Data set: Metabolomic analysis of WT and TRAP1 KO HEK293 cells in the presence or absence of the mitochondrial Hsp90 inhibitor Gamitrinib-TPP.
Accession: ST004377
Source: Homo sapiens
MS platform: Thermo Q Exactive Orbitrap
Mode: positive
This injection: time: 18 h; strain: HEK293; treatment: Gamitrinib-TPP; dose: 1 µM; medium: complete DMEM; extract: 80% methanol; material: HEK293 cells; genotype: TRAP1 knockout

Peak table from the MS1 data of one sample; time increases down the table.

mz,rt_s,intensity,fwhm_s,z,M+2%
400.900,768,1.2e5,18,-,-
573.820,768,8.5e4,28,-,-
556.793,768,5.8e4,26,-,-
116.011,768,5.7e4,19,-,-
98.984,768,4.1e4,18,-,-
811.729,768,3.3e4,28,-,-
440.846,768,2.0e4,30,-,-
782.715,768,1.9e4,31,-,-
605.895,768,1.7e4,12,-,-
718.707,768,1.7e4,23,-,-
658.741,769,5.8e4,23,-,-
476.827,769,5.2e4,31,-,-
493.854,769,4.4e4,31,-,-
100.039,769,3.4e4,277,-,-
120.966,769,2.4e4,35,-,-
680.723,769,2.2e4,28,-,-
642.781,769,2.2e4,21,-,-
203.007,769,2.0e4,34,-,-
637.827,769,1.9e4,13,-,-
353.920,770,1.9e5,37,-,-
239.139,770,5.3e4,121,-,-
178.123,770,2.8e4,434,-,-
373.911,770,2.6e4,44,-,-
492.008,772,3.9e4,17,-,-
653.786,772,3.0e4,18,-,-
213.987,772,2.0e4,14,-,-
260.053,773,1.0e5,17,-,-
654.770,773,8.1e4,30,-,-
414.897,773,6.0e4,30,-,-
206.066,773,6.0e4,19,-,-
557.860,773,5.9e4,35,-,-
514.837,773,5.2e4,28,-,-
816.685,773,3.7e4,37,-,-
629.841,773,3.3e4,32,-,-
145.050,773,3.2e4,18,-,-
539.837,773,2.4e4,32,-,-
256.928,773,2.4e4,48,-,-
413.887,773,2.3e4,45,-,-
778.701,773,1.9e4,34,-,-
395.877,773,1.8e4,18,-,-
